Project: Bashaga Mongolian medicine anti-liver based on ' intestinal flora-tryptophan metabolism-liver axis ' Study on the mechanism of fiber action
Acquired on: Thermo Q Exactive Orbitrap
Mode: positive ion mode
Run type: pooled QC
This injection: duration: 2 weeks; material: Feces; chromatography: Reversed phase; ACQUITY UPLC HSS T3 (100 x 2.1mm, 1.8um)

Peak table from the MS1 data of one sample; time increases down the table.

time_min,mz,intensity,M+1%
6.07,451.321,2.1e5,-
6.07,325.252,1.8e5,-
6.07,353.247,1.6e5,-
6.10,371.258,2.1e6,25
6.10,295.190,6.6e5,-
6.10,151.076,1.5e5,-
6.14,390.321,1.3e6,23
6.14,630.406,9.6e5,28
6.14,374.363,8.4e5,-
6.14,448.325,4.2e5,-
6.14,598.307,3.2e5,-
6.14,449.327,2.7e5,-
6.14,635.361,2.5e5,-
6.14,515.276,2.2e5,-
6.14,372.311,1.6e5,-
6.14,403.248,1.5e5,-
6.18,337.235,1.7e6,19
6.18,455.352,7.6e5,-
6.18,445.304,3.8e5,-
6.18,410.267,2.7e5,-
6.18,261.221,2.1e5,-
6.18,225.149,2.1e5,-
6.18,281.295,1.9e5,-
6.18,333.205,1.6e5,-
6.21,483.345,1.2e6,-
6.21,461.363,1.0e6,-
6.21,367.300,8.3e5,-
6.21,612.323,7.3e5,23
6.21,774.412,7.2e5,38
6.21,235.133,7.1e5,-
6.21,424.342,6.8e5,-
6.21,251.164,6.2e5,-
6.21,547.272,4.9e5,-
6.21,405.311,4.9e5,-
6.21,456.355,3.9e5,-
6.21,445.278,3.8e5,-
6.21,368.303,3.6e5,-
6.21,437.341,3.6e5,34
6.21,779.367,3.3e5,-
6.21,700.411,2.5e5,-
6.21,399.290,2.4e5,-
6.21,268.300,2.2e5,-
6.21,617.278,2.0e5,-
6.21,515.371,1.6e5,-
6.25,105.034,5.8e5,-
6.25,233.154,5.7e5,-
6.25,247.169,4.8e5,-
6.25,187.148,3.1e5,-
6.25,173.133,3.0e5,-
6.25,377.320,2.8e5,-
6.25,219.138,2.8e5,-
6.25,265.180,2.5e5,-
6.25,181.065,2.0e5,-
6.25,471.311,1.7e5,-
6.25,367.247,1.6e5,-
6.25,466.333,1.6e5,-
6.29,177.164,1.4e6,15
6.29,473.326,1.3e6,31
6.29,494.324,9.4e5,26
6.29,413.342,7.7e5,32
6.29,463.342,4.1e5,-
6.29,401.342,3.4e5,-
6.29,203.180,3.4e5,-
6.29,395.331,3.3e5,-
6.29,319.684,2.8e5,-
6.29,409.310,2.7e5,-
6.29,221.154,2.4e5,-
6.29,327.253,1.8e5,-
6.29,299.171,1.5e5,-
6.32,385.342,1.2e6,-
6.32,230.064,1.1e6,-
6.32,300.290,1.1e6,-
6.32,407.331,1.0e6,28
6.32,189.164,6.1e5,-
6.32,249.185,6.0e5,-
6.32,311.698,5.2e5,-
6.32,514.317,3.6e5,-
6.32,468.260,3.0e5,-
6.32,320.685,3.0e5,-
6.32,231.175,2.1e5,-
6.32,208.039,1.6e5,-
6.36,356.352,1.4e6,-
6.36,358.332,7.1e5,-
6.36,411.289,2.5e5,-
6.36,586.336,2.0e5,-
6.36,326.305,1.8e5,-
6.36,200.250,1.7e5,-
6.36,353.248,1.5e5,-
6.40,328.321,2.1e6,18
6.40,110.522,1.5e6,-
6.40,310.310,1.3e6,-
6.40,219.174,6.3e5,19
6.40,411.362,6.3e5,-
6.40,400.378,4.6e5,-
6.40,631.359,3.9e5,46
6.40,441.372,3.6e5,-
6.40,200.247,3.3e5,-
6.40,517.350,3.2e5,-
6.40,110.521,2.8e5,-
6.40,180.990,2.3e5,-
6.40,429.300,2.3e5,-
6.40,586.358,2.1e5,-
6.40,599.393,2.0e5,-
6.40,191.179,1.8e5,-
6.40,387.325,1.7e5,-
6.40,346.310,1.5e5,-
6.43,478.293,2.2e6,-
6.43,299.258,1.7e6,-
6.43,462.259,1.7e6,22
6.43,879.546,1.1e6,48
6.43,268.115,1.1e6,20
6.43,251.128,8.3e5,-
6.43,260.129,5.2e5,-
6.43,110.068,3.2e5,-
6.43,288.628,3.2e5,-
6.43,269.115,2.9e5,-
6.43,391.336,2.8e5,-
6.43,494.197,2.7e5,-
6.43,337.274,2.6e5,-
6.43,110.519,2.4e5,-
6.43,496.197,2.1e5,-
6.43,280.642,2.0e5,-
6.43,539.194,2.0e5,-
6.43,537.223,1.8e5,-
6.43,309.242,1.6e5,-
6.47,326.378,1.5e6,-
6.47,445.368,1.2e6,-
6.47,277.180,4.4e5,-
6.47,233.190,2.7e5,-
6.47,289.629,2.3e5,-
6.47,444.369,2.2e5,-
6.47,199.181,1.8e5,-
6.47,674.468,1.5e5,-
6.50,325.237,9.8e5,-
6.50,260.074,8.9e5,-
6.50,261.221,2.2e5,-
6.50,110.024,1.6e5,-
6.54,439.357,2.4e6,31
6.54,353.269,1.7e6,24
6.54,300.326,8.6e5,-
6.54,455.316,7.3e5,25
6.54,393.261,6.6e5,-
6.54,421.347,6.0e5,35
6.54,319.227,1.8e5,-
6.54,335.258,1.6e5,-
6.58,544.340,1.2e6,33
6.58,482.324,9.3e5,-
6.58,337.237,7.2e5,-
6.58,415.188,6.2e5,-
6.58,431.316,3.7e5,-
6.58,591.335,2.7e5,-
6.61,170.097,8.3e5,-
6.61,349.237,1.7e5,-
6.65,243.211,2.4e6,-
6.65,423.326,1.9e6,33
6.65,582.342,1.8e6,31
6.65,229.195,1.5e6,-
6.65,247.169,1.1e6,-
6.65,203.180,9.1e5,-
6.65,459.347,8.8e5,-
6.65,436.282,7.5e5,-
6.65,177.164,6.3e5,-
6.65,121.101,6.0e5,-
6.65,330.337,5.7e5,-
6.65,395.331,3.8e5,-
6.65,177.128,3.2e5,-
6.65,323.128,2.7e5,-
6.65,131.086,2.6e5,-
6.65,223.169,2.3e5,-
6.65,175.112,1.7e5,-
6.65,155.107,1.6e5,-
6.69,215.180,2.1e6,19
6.69,488.246,2.1e6,-
6.69,490.246,1.6e6,28
6.69,415.282,1.5e6,-
6.69,291.195,1.3e6,-
6.69,189.164,1.3e6,-
6.69,318.098,1.2e6,-
6.69,195.138,1.2e6,-
6.69,411.358,1.1e6,-
6.69,221.154,1.1e6,-
6.69,275.201,1.1e6,-
6.69,309.206,1.0e6,20
6.69,175.148,1.0e6,-
6.69,135.117,8.9e5,-
6.69,257.154,8.6e5,32
6.69,201.164,7.6e5,-
6.69,161.133,7.5e5,-
6.69,316.321,7.4e5,-
6.69,239.143,7.4e5,-
6.69,147.117,7.1e5,-
6.69,207.138,6.6e5,-
6.69,261.185,6.4e5,-
6.69,181.122,6.3e5,-
6.69,263.201,6.3e5,-
6.69,665.459,6.2e5,-
6.69,502.293,6.1e5,-
6.69,133.101,6.1e5,-
6.69,688.448,6.1e5,29
6.69,415.321,5.4e5,-
6.69,149.133,4.9e5,-
6.69,301.216,4.8e5,-
6.69,832.453,4.8e5,-
6.69,528.264,4.8e5,-
6.69,248.148,4.7e5,-
6.69,273.185,4.5e5,-
6.69,249.185,4.4e5,-
6.69,398.241,4.4e5,-
6.69,159.117,4.2e5,-
6.69,145.101,3.9e5,-
6.69,493.293,3.9e5,-
6.69,577.233,3.8e5,-
6.69,119.086,3.7e5,-
6.69,511.303,3.7e5,-
6.69,193.122,3.6e5,-
6.69,573.317,3.5e5,-
6.69,546.322,3.5e5,-
6.69,837.408,3.4e5,-
6.69,257.226,3.2e5,-
6.69,148.133,3.2e5,-
6.69,163.148,3.1e5,-
6.69,187.148,3.0e5,-
6.69,167.107,2.9e5,-
6.69,237.185,2.9e5,-
6.69,444.356,2.7e5,-
6.69,173.133,2.6e5,-
6.69,663.444,2.6e5,-
6.69,105.070,2.4e5,-
6.69,289.216,2.4e5,-
6.69,514.319,2.2e5,-
6.69,229.159,2.2e5,-
6.69,217.195,2.1e5,-
6.69,475.282,2.1e5,-
6.69,241.195,1.9e5,-
6.69,128.050,1.9e5,-
6.69,163.112,1.9e5,-
6.69,153.091,1.8e5,-
6.69,169.122,1.5e5,-
6.69,758.453,1.5e5,-
6.69,137.096,1.5e5,-
6.72,146.060,2.3e6,14
6.72,600.358,2.2e6,31
6.72,192.066,1.8e6,-
6.72,413.266,8.5e5,-
6.72,564.332,8.0e5,43
6.72,599.369,7.3e5,-
6.72,141.959,7.0e5,-
6.72,568.340,6.3e5,-
6.72,670.364,6.0e5,34
6.72,371.240,6.0e5,-
6.72,138.995,5.3e5,-
6.72,331.248,4.5e5,-
6.72,172.957,4.5e5,-
6.72,174.055,3.9e5,-
6.72,200.228,3.8e5,-
6.72,471.347,3.3e5,-
6.72,331.207,2.8e5,-
6.72,108.023,2.2e5,-
6.72,181.988,2.1e5,-
6.72,425.287,2.1e5,-
6.72,302.186,2.0e5,-
6.72,437.326,2.0e5,-
6.72,186.956,1.8e5,-
6.72,111.969,1.8e5,-
6.72,228.232,1.5e5,-
6.76,542.322,1.8e6,34
6.76,337.253,1.6e6,-
6.76,277.216,1.6e6,20
6.76,295.227,1.6e6,15
6.76,409.347,1.5e6,34
6.76,299.258,7.4e5,-
6.76,335.219,6.0e5,-
6.76,281.248,5.4e5,-
6.76,605.311,3.6e5,-
6.76,287.633,3.3e5,-
6.76,279.647,3.1e5,-
6.76,443.316,3.0e5,-
6.76,263.237,2.9e5,-
6.76,409.296,2.4e5,-
6.76,313.237,2.3e5,-
6.76,405.315,2.2e5,-
6.76,391.335,1.8e5,-
6.76,449.288,1.5e5,-
6.79,263.164,2.0e6,-
6.79,426.358,1.4e6,-
6.79,415.188,8.8e5,-
6.79,358.332,5.5e5,-
6.79,233.190,3.5e5,-
6.79,407.330,2.2e5,-
6.79,466.293,2.2e5,-
6.79,245.154,2.0e5,-
6.79,331.284,1.7e5,-
6.79,237.149,1.6e5,-
6.79,379.300,1.5e5,-
6.83,293.211,1.6e6,20
6.83,419.331,7.9e5,-
6.83,498.328,7.5e5,-
6.83,441.373,7.2e5,30
6.83,112.520,4.1e5,-
6.83,284.331,2.8e5,-
6.83,203.143,2.1e5,-
6.87,313.274,1.8e6,-
6.87,391.246,1.1e6,-
6.87,424.282,8.1e5,-
6.87,374.327,4.9e5,-
6.87,397.383,3.7e5,31
6.90,417.296,6.8e5,-
6.90,342.337,4.2e5,-
6.90,197.096,2.9e5,-
6.90,526.302,2.4e5,-
6.90,297.233,2.3e5,-
6.90,195.081,2.1e5,-
6.90,690.404,1.8e5,-
6.90,137.988,1.6e5,-
6.94,369.243,2.2e6,26
6.94,394.278,2.2e6,29
6.94,439.321,1.2e6,33
6.94,469.293,1.0e6,-
6.94,411.326,5.5e5,-
6.94,455.316,3.4e5,30
6.94,393.315,2.6e5,-
6.94,239.164,2.5e5,-
6.94,209.096,2.4e5,-
6.97,473.363,1.2e6,35
6.97,484.267,9.2e5,-
6.97,417.337,6.3e5,34
7.01,496.340,2.4e6,25
7.01,459.348,1.4e6,32
7.01,401.288,3.8e5,-
7.05,358.368,1.6e6,-
7.05,466.335,1.3e6,38
7.05,488.317,6.1e5,-
7.05,386.327,5.3e5,-
7.05,200.247,4.7e5,-
7.05,201.976,4.6e5,-
7.05,427.321,4.5e5,-
7.05,507.231,4.2e5,-
7.05,631.359,4.0e5,-
7.05,307.227,4.0e5,-
7.05,360.228,3.7e5,31
7.05,203.971,2.4e5,-
7.05,225.030,2.2e5,-
7.05,442.302,2.2e5,-
7.05,517.351,2.2e5,-
7.05,336.238,1.9e5,-
7.05,130.164,1.9e5,-
7.05,437.305,1.9e5,-
7.05,661.405,1.8e5,-
7.05,364.233,1.8e5,-
7.05,326.196,1.5e5,-
7.08,399.326,1.6e6,26
7.08,485.249,7.9e5,26
7.08,318.706,7.6e5,-
7.08,263.201,6.5e5,-
7.08,149.133,6.4e5,-
7.08,501.303,4.9e5,-
7.08,200.228,4.4e5,-
7.08,195.175,3.9e5,-
7.08,665.459,3.7e5,-
7.08,205.159,3.3e5,-
7.08,326.693,3.1e5,-
7.08,273.221,2.9e5,-
7.08,231.175,2.3e5,-
7.08,112.518,2.3e5,-
7.08,714.390,2.3e5,-
7.08,173.133,2.1e5,-
7.08,130.154,1.9e5,-
7.08,565.371,1.8e5,-
7.08,237.185,1.6e5,-
7.08,271.205,1.5e5,-
7.12,381.315,1.7e6,31
7.12,267.137,1.3e6,-
7.12,255.232,1.3e6,-
7.12,237.221,1.3e6,-
7.12,219.174,1.1e6,19
7.12,296.636,1.1e6,37
7.12,276.123,9.2e5,-
7.12,409.347,8.8e5,38
7.12,348.230,8.7e5,-
7.12,113.572,8.6e5,-
7.12,165.091,8.4e5,-
7.12,473.266,8.2e5,-
7.12,282.279,7.9e5,-
7.12,189.164,7.6e5,-
7.12,207.175,7.4e5,-
7.12,404.283,6.8e5,-
7.12,326.378,5.8e5,-
7.12,245.190,5.7e5,-
7.12,331.263,5.4e5,-
7.12,219.211,5.3e5,-
7.12,201.164,5.2e5,-
7.12,203.180,4.8e5,-
7.12,287.650,4.7e5,-
7.12,135.117,4.5e5,-
7.12,551.240,4.4e5,-
7.12,510.212,3.9e5,-
7.12,291.232,3.7e5,-
7.12,271.983,3.7e5,-
7.12,193.159,3.3e5,-
7.12,148.133,3.2e5,-
